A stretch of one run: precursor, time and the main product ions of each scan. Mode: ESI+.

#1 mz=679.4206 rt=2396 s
- {679.4182, 100%}
- {184.0720, 52%}
- {677.4440, 25%}
- {676.4874, 14%}
- {319.0004, 8%}
- {591.7110, 8%}
- {267.1848, 7%}
- {325.4000, 7%}
- {267.8385, 7%}
- {322.9726, 7%}
- {291.8663, 7%}
- {440.4546, 7%}
- {304.1823, 6%}
- {386.2429, 6%}
- {415.9337, 6%}
- {481.2881, 6%}
- {306.8690, 6%}
- {341.2232, 6%}
- {592.3787, 6%}
- {665.8217, 6%}
- {395.2596, 6%}
- {529.8378, 6%}

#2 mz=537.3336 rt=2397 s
- {537.3280, 100%}
- {184.0720, 31%}
- {535.3788, 27%}
- {176.0736, 17%}
- {184.0970, 17%}
- {301.1140, 16%}
- {355.0576, 14%}
- {407.2886, 14%}
- {261.0996, 14%}
- {363.0112, 14%}
- {408.2622, 14%}
- {457.3393, 14%}
- {213.0624, 13%}
- {380.2559, 13%}
- {497.3289, 13%}
- {489.2295, 13%}
- {473.3253, 13%}
- {277.1371, 12%}
- {533.8318, 12%}
- {518.5067, 11%}
- {535.4180, 11%}
- {443.3387, 10%}

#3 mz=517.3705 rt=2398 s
- {517.3683, 100%}
- {515.3484, 17%}
- {491.2023, 11%}
- {249.2150, 11%}
- {458.2416, 10%}
- {161.1281, 10%}
- {385.2919, 9%}
- {499.4024, 9%}
- {236.2206, 8%}
- {233.1592, 8%}
- {402.1845, 8%}
- {413.3468, 8%}
- {176.9958, 7%}
- {195.8506, 7%}
- {499.3713, 7%}
- {308.2676, 7%}
- {343.2687, 7%}
- {368.3195, 7%}
- {500.3315, 7%}
- {264.8338, 6%}
- {112.1112, 5%}
- {403.1700, 5%}

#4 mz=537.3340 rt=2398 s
- {537.3319, 100%}
- {165.1127, 29%}
- {282.2962, 26%}
- {463.2482, 24%}
- {520.4860, 21%}
- {394.3709, 20%}
- {355.2190, 20%}
- {476.3240, 20%}
- {503.4632, 20%}
- {535.4200, 20%}
- {407.2560, 19%}
- {264.2646, 18%}
- {369.2513, 18%}
- {409.3180, 17%}
- {519.3542, 17%}
- {491.1890, 17%}
- {301.1142, 16%}
- {409.2777, 16%}
- {519.3224, 16%}
- {202.1166, 16%}
- {408.2606, 16%}
- {472.1670, 16%}

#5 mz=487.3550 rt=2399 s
- {487.3568, 100%}
- {485.3650, 37%}
- {242.1898, 19%}
- {176.9931, 17%}
- {311.2563, 16%}
- {476.6713, 15%}
- {440.5092, 15%}
- {346.8109, 14%}
- {384.3190, 14%}
- {351.1309, 13%}
- {441.3150, 13%}
- {445.2633, 13%}
- {447.2372, 13%}
- {420.4436, 13%}
- {135.0028, 12%}
- {195.0027, 12%}
- {440.3339, 11%}
- {177.0143, 11%}
- {297.6873, 11%}
- {426.3682, 11%}
- {443.3391, 11%}
- {485.1131, 10%}

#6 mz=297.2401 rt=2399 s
- {297.2392, 100%}
- {295.1410, 11%}
- {295.2185, 8%}
- {240.1699, 7%}
- {158.9620, 6%}
- {147.8467, 6%}
- {172.2084, 5%}
- {251.1679, 5%}
- {116.9069, 5%}
- {195.8809, 5%}
- {185.1181, 5%}
- {117.8699, 4%}
- {245.2160, 4%}
- {174.1264, 4%}
- {213.8757, 4%}
- {257.9187, 3%}
- {224.1212, 2%}
- {86.0345, 2%}

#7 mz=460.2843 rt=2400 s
- {460.2841, 100%}
- {458.2794, 44%}
- {458.3186, 39%}
- {457.3736, 21%}
- {151.1116, 20%}
- {457.7346, 20%}
- {271.1876, 19%}
- {205.0983, 16%}
- {366.4325, 15%}
- {424.2803, 15%}
- {457.3330, 15%}
- {439.2908, 14%}
- {177.0167, 14%}
- {427.2015, 14%}
- {457.2796, 13%}
- {337.1617, 12%}
- {184.0726, 11%}
- {396.2523, 11%}
- {313.8326, 10%}
- {455.4488, 5%}

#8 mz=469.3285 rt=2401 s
- {469.3242, 100%}
- {401.7846, 47%}
- {467.3562, 47%}
- {343.2143, 44%}
- {179.1079, 38%}
- {312.3263, 38%}
- {340.2864, 38%}
- {352.2617, 37%}
- {296.2199, 36%}
- {234.0277, 33%}
- {298.3524, 33%}
- {466.5340, 32%}
- {429.3901, 31%}
- {265.9603, 31%}
- {467.4376, 30%}
- {203.0641, 28%}
- {393.2886, 28%}
- {310.2319, 28%}
- {467.0766, 28%}
- {261.1344, 27%}
- {452.2775, 27%}
- {467.2924, 27%}

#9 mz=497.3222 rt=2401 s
- {497.3176, 100%}
- {427.2707, 34%}
- {122.0181, 25%}
- {362.9232, 22%}
- {101.0659, 21%}
- {226.9521, 20%}
- {475.3900, 20%}
- {318.0628, 20%}
- {132.0956, 19%}
- {189.0150, 19%}
- {158.9542, 19%}
- {245.1720, 18%}
- {311.1923, 18%}
- {373.2193, 17%}
- {494.3038, 17%}
- {443.3211, 17%}
- {410.3110, 16%}
- {184.0723, 16%}
- {423.2726, 15%}
- {250.1129, 15%}
- {494.2483, 15%}
- {494.5558, 15%}

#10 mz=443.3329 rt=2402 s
- {441.3311, 100%}
- {441.2798, 44%}
- {225.1640, 31%}
- {440.3057, 28%}
- {213.1548, 27%}
- {273.8230, 27%}
- {149.1258, 26%}
- {373.1694, 26%}
- {303.2426, 25%}
- {163.0719, 24%}
- {323.2829, 24%}
- {425.2857, 24%}
- {203.9264, 23%}
- {293.2091, 23%}
- {407.3680, 23%}
- {395.3260, 22%}
- {375.2195, 22%}
- {242.9199, 21%}
- {386.3319, 21%}
- {230.1412, 20%}
- {400.0766, 19%}
- {413.3617, 18%}

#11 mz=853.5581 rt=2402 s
- {184.0710, 100%}
- {674.5412, 84%}
- {146.9808, 71%}
- {598.4833, 41%}
- {674.5338, 41%}
- {671.5109, 40%}
- {673.5110, 38%}
- {159.1399, 35%}
- {448.0312, 35%}
- {673.5262, 35%}
- {611.1273, 35%}
- {850.5645, 35%}
- {215.1452, 34%}
- {230.1473, 34%}
- {341.2704, 34%}
- {203.0472, 34%}
- {653.5481, 34%}
- {819.5469, 32%}
- {239.2584, 31%}
- {669.4753, 31%}
- {361.7312, 30%}
- {374.2112, 28%}

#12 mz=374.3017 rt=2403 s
- {374.3030, 100%}
- {372.2204, 26%}
- {132.9884, 25%}
- {213.0562, 25%}
- {366.7404, 19%}
- {227.2365, 19%}
- {331.3375, 19%}
- {333.2296, 19%}
- {309.1945, 18%}
- {324.1416, 16%}
- {371.1518, 16%}
- {332.1669, 14%}
- {372.3365, 13%}
- {240.7308, 8%}

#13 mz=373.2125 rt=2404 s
- {373.2134, 100%}
- {370.1565, 9%}
- {151.0235, 7%}
- {275.1936, 7%}
- {303.1908, 7%}
- {149.0409, 7%}
- {161.1328, 6%}
- {361.2170, 6%}
- {268.9913, 6%}
- {288.1174, 6%}
- {336.1726, 6%}
- {332.1705, 6%}
- {285.0005, 6%}
- {371.2438, 5%}
- {156.1316, 5%}
- {273.7409, 5%}
- {371.2744, 5%}
- {133.0733, 4%}
- {333.1679, 4%}
- {141.0795, 4%}
- {371.2170, 3%}

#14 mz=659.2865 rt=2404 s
- {659.2951, 100%}
- {657.3780, 40%}
- {405.2821, 37%}
- {394.4845, 33%}
- {335.2035, 32%}
- {437.2381, 32%}
- {272.1640, 31%}
- {296.8638, 31%}
- {272.1902, 31%}
- {293.1990, 29%}
- {199.1335, 28%}
- {385.2737, 28%}
- {482.7892, 28%}
- {621.1418, 28%}
- {108.0843, 27%}
- {367.1785, 27%}
- {655.3947, 27%}
- {184.0702, 27%}
- {549.3420, 27%}
- {58.0369, 25%}
- {592.3584, 25%}
- {139.9660, 25%}

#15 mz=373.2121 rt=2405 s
- {373.2115, 100%}
- {370.3630, 7%}
- {206.8073, 6%}
- {325.3384, 6%}
- {371.1607, 6%}
- {73.9975, 6%}
- {283.2642, 6%}
- {371.2323, 5%}
- {203.0301, 5%}
- {204.9187, 5%}
- {172.9919, 5%}
- {339.2859, 5%}
- {346.1733, 5%}
- {371.3681, 5%}
- {170.1815, 4%}
- {331.2614, 4%}
- {245.1721, 4%}
- {368.9943, 4%}
- {120.0798, 4%}
- {252.8057, 4%}
- {357.8989, 4%}
- {370.2941, 3%}

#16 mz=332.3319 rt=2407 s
- {332.3270, 100%}
- {240.2650, 22%}
- {204.1087, 21%}
- {330.2416, 19%}
- {204.1342, 16%}
- {174.1423, 16%}
- {117.0683, 15%}
- {328.8454, 15%}
- {129.9972, 14%}
- {258.1904, 13%}
- {185.1237, 13%}
- {330.2972, 12%}
- {174.0925, 11%}
- {267.2011, 10%}
- {243.1251, 9%}
- {170.1014, 8%}
- {101.0741, 7%}
- {303.1671, 6%}
- {239.9791, 5%}
- {133.1194, 5%}

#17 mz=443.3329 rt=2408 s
- {373.2113, 100%}
- {443.3370, 96%}
- {441.3422, 27%}
- {441.2982, 26%}
- {374.2183, 25%}
- {146.9995, 23%}
- {204.1742, 22%}
- {240.1364, 21%}
- {107.0802, 20%}
- {141.0766, 19%}
- {440.4301, 19%}
- {245.1822, 18%}
- {256.0607, 17%}
- {428.3620, 17%}
- {363.2390, 17%}
- {377.2632, 17%}
- {263.1410, 16%}
- {394.3790, 15%}
- {441.4155, 15%}
- {298.2504, 14%}
- {426.3766, 13%}
- {373.7470, 10%}

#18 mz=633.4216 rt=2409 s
- {633.4157, 100%}
- {396.9301, 24%}
- {587.4291, 21%}
- {391.1948, 20%}
- {631.5143, 20%}
- {525.3396, 18%}
- {244.0874, 18%}
- {629.5072, 18%}
- {139.0786, 17%}
- {193.0805, 17%}
- {222.1493, 16%}
- {564.3491, 16%}
- {419.1360, 16%}
- {468.7987, 16%}
- {367.2672, 15%}
- {631.3644, 15%}
- {93.0690, 15%}
- {297.1422, 15%}
- {115.0740, 15%}
- {264.2646, 15%}
- {631.4444, 15%}
- {399.2749, 14%}

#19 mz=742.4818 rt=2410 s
- {742.4754, 100%}
- {184.0718, 77%}
- {740.5570, 46%}
- {683.4182, 42%}
- {739.5099, 34%}
- {133.0822, 31%}
- {684.4692, 31%}
- {738.4843, 30%}
- {146.9797, 29%}
- {370.8996, 28%}
- {599.4931, 26%}
- {603.5522, 25%}
- {359.2249, 25%}
- {427.9047, 25%}
- {178.9400, 24%}
- {117.0682, 24%}
- {461.8493, 24%}
- {334.4071, 23%}
- {125.1306, 23%}
- {681.4739, 23%}
- {214.1347, 23%}
- {482.8991, 23%}

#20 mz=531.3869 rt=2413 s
- {531.3848, 100%}
- {529.4104, 20%}
- {211.0873, 17%}
- {91.0522, 15%}
- {479.9319, 15%}
- {252.2214, 15%}
- {451.2908, 15%}
- {167.9091, 14%}
- {228.0918, 13%}
- {444.5030, 13%}
- {483.8911, 13%}
- {289.1344, 13%}
- {375.1776, 13%}
- {472.3303, 12%}
- {506.4157, 12%}
- {387.2983, 12%}
- {444.3311, 12%}
- {132.0111, 12%}
- {457.3091, 11%}
- {202.0060, 11%}
- {529.3759, 11%}
- {316.2112, 10%}

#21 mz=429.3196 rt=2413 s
- {429.3154, 100%}
- {427.2427, 39%}
- {426.2906, 33%}
- {227.2337, 31%}
- {160.0317, 25%}
- {373.2082, 23%}
- {310.1622, 22%}
- {111.1090, 21%}
- {427.3169, 21%}
- {261.0576, 20%}
- {426.4002, 20%}
- {273.0572, 19%}
- {121.0997, 19%}
- {399.2740, 19%}
- {131.0875, 17%}
- {234.0462, 17%}
- {311.2838, 17%}
- {312.3126, 17%}
- {425.3082, 17%}
- {339.1360, 16%}
- {189.0180, 16%}
- {133.0504, 15%}

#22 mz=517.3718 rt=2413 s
- {395.7852, 100%}
- {309.1789, 93%}
- {515.3527, 84%}
- {514.3174, 82%}
- {385.2844, 80%}
- {479.3310, 80%}
- {514.8181, 79%}
- {451.3331, 67%}
- {289.1479, 64%}
- {205.8079, 62%}
- {367.1787, 59%}
- {514.4482, 57%}
- {514.2452, 52%}
- {498.3578, 51%}
- {387.3375, 49%}
- {515.4273, 48%}
- {474.3419, 44%}
- {512.8889, 43%}
- {338.2724, 38%}
- {158.0207, 16%}

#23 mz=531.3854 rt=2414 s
- {531.3873, 100%}
- {509.7191, 20%}
- {301.0654, 20%}
- {529.3722, 18%}
- {528.3097, 17%}
- {119.0906, 16%}
- {338.1884, 15%}
- {372.1373, 15%}
- {417.7400, 15%}
- {515.9919, 15%}
- {353.0818, 15%}
- {297.1553, 14%}
- {484.3419, 14%}
- {117.0639, 14%}
- {529.2700, 13%}
- {493.2661, 12%}
- {528.3737, 12%}
- {529.4528, 12%}
- {397.1988, 11%}
- {500.4820, 10%}
- {379.8990, 9%}
- {448.8990, 9%}

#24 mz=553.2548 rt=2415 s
- {550.6259, 100%}
- {264.2696, 88%}
- {551.3562, 57%}
- {553.2546, 55%}
- {77.0581, 42%}
- {551.6669, 40%}
- {95.0883, 39%}
- {298.3116, 35%}
- {415.1560, 35%}
- {327.2358, 31%}
- {483.2144, 31%}
- {538.5059, 31%}
- {550.3413, 31%}
- {135.1091, 30%}
- {551.6323, 30%}
- {227.1622, 30%}
- {251.2282, 30%}
- {373.2107, 30%}
- {495.2387, 27%}
- {401.4950, 27%}
- {514.3050, 27%}
- {551.4801, 27%}

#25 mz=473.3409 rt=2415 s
- {473.3421, 100%}
- {470.9797, 15%}
- {373.2974, 13%}
- {404.2569, 13%}
- {415.2816, 12%}
- {428.3620, 12%}
- {471.3140, 11%}
- {276.2708, 11%}
- {363.2617, 11%}
- {443.4607, 10%}
- {466.2791, 10%}
- {403.2980, 9%}
- {471.3611, 9%}
- {471.2682, 8%}
- {470.3412, 8%}
- {468.4156, 7%}
- {277.2102, 7%}
- {388.4505, 7%}
- {470.2938, 7%}

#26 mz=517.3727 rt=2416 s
- {517.3766, 100%}
- {515.3592, 49%}
- {385.2865, 44%}
- {473.3128, 24%}
- {223.7615, 22%}
- {274.1859, 22%}
- {386.2980, 20%}
- {369.2858, 18%}
- {293.2407, 17%}
- {344.2200, 17%}
- {514.3319, 16%}
- {385.3177, 14%}
- {481.6508, 14%}
- {500.4741, 14%}
- {453.2982, 12%}
- {515.2344, 12%}
- {299.2952, 12%}
- {455.8018, 11%}
- {387.2835, 11%}
- {484.3647, 10%}
- {250.2049, 10%}
- {408.3492, 9%}

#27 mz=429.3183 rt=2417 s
- {429.3191, 100%}
- {427.2455, 67%}
- {427.2975, 48%}
- {258.9003, 29%}
- {280.2644, 28%}
- {427.3460, 28%}
- {184.0702, 28%}
- {343.3240, 25%}
- {363.1820, 25%}
- {427.2823, 25%}
- {426.3136, 24%}
- {210.1931, 23%}
- {387.1152, 23%}
- {147.1176, 22%}
- {137.0436, 21%}
- {227.1532, 21%}
- {234.1257, 21%}
- {296.1421, 21%}
- {233.1774, 21%}
- {289.3413, 18%}
- {385.1849, 18%}
- {399.2708, 18%}

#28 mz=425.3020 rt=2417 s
- {425.2964, 100%}
- {296.1592, 34%}
- {301.1453, 34%}
- {408.3571, 33%}
- {165.1357, 31%}
- {408.0879, 31%}
- {409.3140, 31%}
- {407.2609, 30%}
- {149.0388, 29%}
- {399.1278, 29%}
- {247.1288, 26%}
- {361.3313, 26%}
- {286.2244, 25%}
- {358.1445, 24%}
- {423.2534, 24%}
- {423.1839, 21%}
- {127.1115, 16%}
- {422.3662, 16%}
- {405.9818, 15%}
- {296.8611, 6%}
- {420.6761, 4%}

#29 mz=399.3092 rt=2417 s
- {399.3043, 100%}
- {397.2875, 29%}
- {254.2470, 22%}
- {151.1509, 21%}
- {380.3105, 21%}
- {170.0497, 21%}
- {184.0768, 20%}
- {109.1061, 18%}
- {253.2682, 18%}
- {264.2646, 17%}
- {301.1832, 17%}
- {397.3477, 16%}
- {319.1890, 16%}
- {370.1421, 16%}
- {273.0380, 15%}
- {374.2237, 15%}
- {222.8968, 14%}
- {329.1630, 14%}
- {396.3004, 14%}
- {253.2461, 13%}
- {281.9413, 11%}
- {313.1290, 7%}

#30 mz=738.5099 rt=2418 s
- {184.0710, 100%}
- {726.5027, 60%}
- {146.9818, 41%}
- {569.4457, 39%}
- {693.4458, 35%}
- {543.4343, 32%}
- {735.4881, 31%}
- {727.5187, 28%}
- {736.4996, 27%}
- {571.4557, 25%}
- {599.5136, 25%}
- {111.9027, 22%}
- {467.2791, 22%}
- {164.0181, 21%}
- {184.1022, 18%}
- {734.5704, 18%}
- {554.3920, 17%}
- {594.8392, 17%}
- {219.2098, 17%}
- {736.5916, 17%}
- {125.1261, 17%}
- {645.3597, 17%}

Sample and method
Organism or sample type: Mus musculus
Mass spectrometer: maXis
Material: brain
Data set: Autism MIA mouse model 20140808
Accession: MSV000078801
